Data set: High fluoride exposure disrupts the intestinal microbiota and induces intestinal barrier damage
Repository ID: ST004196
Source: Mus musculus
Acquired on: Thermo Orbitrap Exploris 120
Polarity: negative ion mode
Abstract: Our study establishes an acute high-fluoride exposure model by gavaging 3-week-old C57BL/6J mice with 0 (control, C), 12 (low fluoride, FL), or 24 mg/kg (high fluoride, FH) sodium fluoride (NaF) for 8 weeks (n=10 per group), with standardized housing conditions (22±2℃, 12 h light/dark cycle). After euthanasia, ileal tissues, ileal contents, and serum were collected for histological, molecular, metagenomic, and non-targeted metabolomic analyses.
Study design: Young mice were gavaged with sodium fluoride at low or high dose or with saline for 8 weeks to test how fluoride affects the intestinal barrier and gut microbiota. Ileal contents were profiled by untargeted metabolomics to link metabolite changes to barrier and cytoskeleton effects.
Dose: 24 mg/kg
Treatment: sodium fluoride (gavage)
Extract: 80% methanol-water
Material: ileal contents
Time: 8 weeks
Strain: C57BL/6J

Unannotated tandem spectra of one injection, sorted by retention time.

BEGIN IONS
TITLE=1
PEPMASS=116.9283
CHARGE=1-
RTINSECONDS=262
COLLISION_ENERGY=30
73.029 28
99.926 15
116.928 999
END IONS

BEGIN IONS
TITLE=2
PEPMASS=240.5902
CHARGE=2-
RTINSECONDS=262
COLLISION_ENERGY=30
63.962 679
79.957 999
80.965 70
132.997 54
150.994 114
165.010 43
178.018 43
234.080 65
240.590 85
289.135 239
290.140 43
302.142 58
330.137 473
331.138 90
END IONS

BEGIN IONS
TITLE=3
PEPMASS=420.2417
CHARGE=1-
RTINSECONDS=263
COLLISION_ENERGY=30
79.957 5
80.965 9
207.994 14
284.268 13
403.248 20
420.241 999
END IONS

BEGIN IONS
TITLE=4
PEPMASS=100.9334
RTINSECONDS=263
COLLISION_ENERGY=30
57.034 8
59.014 7
73.029 37
100.933 999
END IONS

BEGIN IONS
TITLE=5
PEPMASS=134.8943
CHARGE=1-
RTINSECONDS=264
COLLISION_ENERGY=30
134.866 46
134.894 999
134.922 7
135.031 7
END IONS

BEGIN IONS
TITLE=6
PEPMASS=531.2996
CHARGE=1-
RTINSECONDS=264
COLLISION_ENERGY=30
59.034 39
96.960 7
152.996 9
161.045 5
171.006 8
171.104 5
309.210 6
327.218 19
469.292 7
484.355 9
495.325 12
531.298 999
END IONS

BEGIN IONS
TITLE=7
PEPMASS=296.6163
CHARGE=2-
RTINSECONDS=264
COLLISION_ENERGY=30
96.960 276
134.895 42
296.616 622
298.117 999
496.274 100
497.277 247
498.267 74
END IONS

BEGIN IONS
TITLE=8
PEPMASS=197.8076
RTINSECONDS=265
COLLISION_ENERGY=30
160.842 242
162.839 644
197.808 999
END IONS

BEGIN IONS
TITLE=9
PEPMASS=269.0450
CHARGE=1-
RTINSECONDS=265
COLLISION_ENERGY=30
268.968 6
268.984 5
269.044 999
269.121 6
END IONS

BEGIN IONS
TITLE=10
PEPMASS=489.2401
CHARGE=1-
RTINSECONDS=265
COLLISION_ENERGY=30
96.960 9
489.236 999
END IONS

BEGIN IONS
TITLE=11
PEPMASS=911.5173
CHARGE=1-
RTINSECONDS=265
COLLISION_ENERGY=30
487.235 999
488.239 72
END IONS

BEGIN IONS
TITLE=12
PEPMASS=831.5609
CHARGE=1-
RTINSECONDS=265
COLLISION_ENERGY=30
407.278 999
408.282 60
423.274 75
END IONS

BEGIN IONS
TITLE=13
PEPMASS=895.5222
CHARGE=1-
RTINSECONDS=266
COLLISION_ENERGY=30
487.235 999
488.239 49
END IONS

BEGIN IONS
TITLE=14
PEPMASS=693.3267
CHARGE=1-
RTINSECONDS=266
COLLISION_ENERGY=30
269.045 999
END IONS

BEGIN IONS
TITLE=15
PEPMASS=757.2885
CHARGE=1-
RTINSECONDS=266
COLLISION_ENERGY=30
331.248 70
332.251 64
487.235 999
488.239 60
END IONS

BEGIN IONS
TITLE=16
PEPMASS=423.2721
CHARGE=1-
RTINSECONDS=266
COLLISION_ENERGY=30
209.129 13
359.269 21
405.264 28
423.273 999
END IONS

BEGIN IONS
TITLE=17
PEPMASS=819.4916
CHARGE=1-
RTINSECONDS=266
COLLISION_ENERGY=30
487.235 999
488.239 52
END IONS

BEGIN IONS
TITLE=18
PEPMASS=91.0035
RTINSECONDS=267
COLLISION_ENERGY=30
44.998 999
END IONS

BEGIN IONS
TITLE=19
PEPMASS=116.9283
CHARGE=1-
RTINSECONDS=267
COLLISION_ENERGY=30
73.029 17
99.926 15
116.928 999
END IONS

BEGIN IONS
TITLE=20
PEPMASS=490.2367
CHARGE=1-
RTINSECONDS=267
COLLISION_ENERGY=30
84.045 6
96.960 7
98.956 9
116.928 17
162.023 77
327.218 6
490.238 999
END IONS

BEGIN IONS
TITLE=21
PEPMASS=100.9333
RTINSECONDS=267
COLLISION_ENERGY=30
57.034 6
59.014 7
73.029 26
100.933 999
END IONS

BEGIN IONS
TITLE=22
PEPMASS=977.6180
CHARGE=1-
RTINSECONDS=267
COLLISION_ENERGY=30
487.236 121
488.240 83
489.237 77
569.332 999
570.335 62
END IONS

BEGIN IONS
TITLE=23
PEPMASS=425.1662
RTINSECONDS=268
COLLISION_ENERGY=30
80.965 352
96.960 47
111.930 22
145.069 36
171.085 199
171.102 42
197.118 29
209.115 35
217.090 60
227.110 47
245.120 35
291.196 83
293.213 28
309.206 27
325.184 351
327.199 22
343.194 47
345.209 33
406.267 140
407.269 45
425.166 999
END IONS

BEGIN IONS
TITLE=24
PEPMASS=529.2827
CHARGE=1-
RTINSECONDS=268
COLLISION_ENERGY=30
96.960 9
200.859 14
529.283 999
END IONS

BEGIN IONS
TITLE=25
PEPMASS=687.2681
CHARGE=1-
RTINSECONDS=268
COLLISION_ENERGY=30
116.928 999
END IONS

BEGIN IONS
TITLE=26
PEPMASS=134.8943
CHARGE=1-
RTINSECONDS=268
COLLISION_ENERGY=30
134.867 38
134.894 999
134.915 5
134.921 7
END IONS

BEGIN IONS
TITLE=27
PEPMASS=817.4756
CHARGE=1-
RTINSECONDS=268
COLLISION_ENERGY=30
487.235 999
488.239 53
END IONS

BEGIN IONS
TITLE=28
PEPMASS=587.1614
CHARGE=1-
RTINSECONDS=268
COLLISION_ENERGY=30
116.928 135
180.890 999
471.181 78
485.224 70
489.193 153
507.204 255
541.154 110
551.142 60
587.161 476
END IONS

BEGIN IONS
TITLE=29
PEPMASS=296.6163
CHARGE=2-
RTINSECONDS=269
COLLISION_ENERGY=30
96.960 30
296.616 999
496.272 30
497.278 9
END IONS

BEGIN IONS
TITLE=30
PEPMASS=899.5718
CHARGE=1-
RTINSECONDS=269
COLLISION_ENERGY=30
569.331 999
570.335 61
END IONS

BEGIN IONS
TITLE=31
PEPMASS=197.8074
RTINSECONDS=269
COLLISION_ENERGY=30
160.842 237
162.839 629
197.807 999
END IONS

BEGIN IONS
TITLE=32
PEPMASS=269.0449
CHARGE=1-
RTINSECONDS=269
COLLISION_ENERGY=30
268.970 6
269.045 999
269.122 8
END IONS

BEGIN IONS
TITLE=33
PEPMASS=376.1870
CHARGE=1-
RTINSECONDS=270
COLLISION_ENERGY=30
63.962 145
79.957 352
80.965 348
96.960 131
183.139 99
184.142 130
278.221 64
293.211 57
294.215 501
295.227 131
296.231 999
358.177 46
376.187 805
END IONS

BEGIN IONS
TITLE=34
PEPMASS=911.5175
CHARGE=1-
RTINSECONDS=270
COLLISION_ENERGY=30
487.235 999
488.239 64
END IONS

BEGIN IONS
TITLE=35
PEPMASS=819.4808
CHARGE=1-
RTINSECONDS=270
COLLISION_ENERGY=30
487.236 633
488.239 999
489.237 797
END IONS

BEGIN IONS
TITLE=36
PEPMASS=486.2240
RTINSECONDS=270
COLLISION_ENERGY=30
53.914 9
53.922 11
54.026 43
54.033 9
61.988 37
80.965 5
96.960 103
441.298 5
486.221 999
END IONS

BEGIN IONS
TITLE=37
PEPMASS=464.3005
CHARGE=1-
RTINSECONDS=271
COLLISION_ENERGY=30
74.025 36
96.960 5
464.300 999
END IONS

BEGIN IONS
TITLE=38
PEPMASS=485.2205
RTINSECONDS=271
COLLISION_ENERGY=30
53.914 46
53.922 10
96.960 33
485.218 999
END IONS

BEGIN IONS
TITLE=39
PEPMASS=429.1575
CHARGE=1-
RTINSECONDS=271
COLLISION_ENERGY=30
79.957 105
96.960 110
99.926 121
100.926 95
100.933 639
101.934 212
116.928 456
117.929 197
120.012 334
160.842 282
238.024 134
241.181 188
250.059 111
266.057 96
276.041 95
293.046 164
294.050 451
301.185 451
343.194 203
358.117 189
376.128 999
394.139 860
END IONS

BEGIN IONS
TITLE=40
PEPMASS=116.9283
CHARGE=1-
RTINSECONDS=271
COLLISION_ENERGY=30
73.029 14
99.926 17
116.928 999
END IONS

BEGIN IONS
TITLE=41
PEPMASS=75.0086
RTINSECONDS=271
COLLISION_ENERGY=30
47.014 8
72.993 15
75.009 999
END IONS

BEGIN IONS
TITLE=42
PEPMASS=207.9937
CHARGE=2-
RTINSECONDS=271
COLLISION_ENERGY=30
79.957 999
80.965 53
121.029 112
125.873 44
127.870 87
163.846 48
168.015 850
168.517 135
199.007 44
200.986 177
207.994 595
215.002 60
256.074 95
336.030 482
337.034 82
END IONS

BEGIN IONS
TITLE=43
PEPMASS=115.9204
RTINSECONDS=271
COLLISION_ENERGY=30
72.045 5
73.029 10
99.926 56
115.920 999
END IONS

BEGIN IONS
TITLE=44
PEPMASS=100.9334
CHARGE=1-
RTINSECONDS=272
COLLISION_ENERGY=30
73.029 16
100.933 999
END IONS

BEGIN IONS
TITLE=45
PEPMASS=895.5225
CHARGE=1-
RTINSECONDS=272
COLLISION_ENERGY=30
487.234 999
488.238 46
END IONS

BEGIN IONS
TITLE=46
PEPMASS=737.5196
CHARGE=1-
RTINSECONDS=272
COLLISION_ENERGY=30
329.232 999
END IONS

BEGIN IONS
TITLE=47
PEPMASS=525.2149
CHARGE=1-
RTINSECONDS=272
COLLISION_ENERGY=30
78.959 133
116.928 999
152.995 920
153.999 58
171.006 46
437.266 275
438.269 160
END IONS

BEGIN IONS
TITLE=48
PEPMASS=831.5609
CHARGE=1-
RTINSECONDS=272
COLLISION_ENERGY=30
407.279 94
423.273 999
424.277 53
END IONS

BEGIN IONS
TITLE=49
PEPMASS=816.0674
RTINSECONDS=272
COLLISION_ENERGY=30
407.279 999
408.282 184
END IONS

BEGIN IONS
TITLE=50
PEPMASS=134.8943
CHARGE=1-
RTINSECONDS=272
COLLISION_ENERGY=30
134.866 74
134.894 999
134.921 9
135.031 6
END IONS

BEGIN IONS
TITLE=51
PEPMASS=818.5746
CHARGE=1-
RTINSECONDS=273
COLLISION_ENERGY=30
407.279 541
408.282 999
409.285 817
410.288 240
END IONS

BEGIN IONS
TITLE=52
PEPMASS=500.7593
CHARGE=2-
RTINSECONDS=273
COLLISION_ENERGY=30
296.616 999
297.118 267
END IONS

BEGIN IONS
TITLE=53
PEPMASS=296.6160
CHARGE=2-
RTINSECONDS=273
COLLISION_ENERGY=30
96.960 37
296.616 999
496.273 30
497.276 9
END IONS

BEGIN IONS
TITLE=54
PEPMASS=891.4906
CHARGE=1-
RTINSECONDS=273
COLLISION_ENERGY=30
487.234 999
488.238 52
END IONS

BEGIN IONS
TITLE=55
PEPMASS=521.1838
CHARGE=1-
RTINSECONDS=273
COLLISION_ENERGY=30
116.928 999
END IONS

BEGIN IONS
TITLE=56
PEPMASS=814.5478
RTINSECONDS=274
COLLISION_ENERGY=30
403.248 54
404.252 98
405.260 192
406.265 90
407.278 999
END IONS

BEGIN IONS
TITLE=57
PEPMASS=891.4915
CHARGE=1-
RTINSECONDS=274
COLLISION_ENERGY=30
487.235 999
488.238 524
END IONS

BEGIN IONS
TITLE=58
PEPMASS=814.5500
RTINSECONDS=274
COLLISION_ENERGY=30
403.248 53
404.251 100
405.261 288
406.266 150
407.279 999
408.282 52
END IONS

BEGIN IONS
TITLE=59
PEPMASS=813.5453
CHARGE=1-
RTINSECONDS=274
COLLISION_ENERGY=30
403.248 484
404.251 650
405.261 999
406.265 54
407.279 310
END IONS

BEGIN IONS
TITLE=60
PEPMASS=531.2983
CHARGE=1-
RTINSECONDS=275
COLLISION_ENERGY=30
59.034 40
96.960 5
128.010 5
152.996 5
485.288 7
531.298 999
END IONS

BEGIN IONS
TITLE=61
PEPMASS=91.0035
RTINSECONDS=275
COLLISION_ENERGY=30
44.998 999
END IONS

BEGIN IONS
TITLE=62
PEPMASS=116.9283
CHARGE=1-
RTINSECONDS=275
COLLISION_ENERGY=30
73.029 11
99.926 15
116.928 999
END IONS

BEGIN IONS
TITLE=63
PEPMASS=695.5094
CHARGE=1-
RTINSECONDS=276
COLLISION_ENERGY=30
287.222 999
END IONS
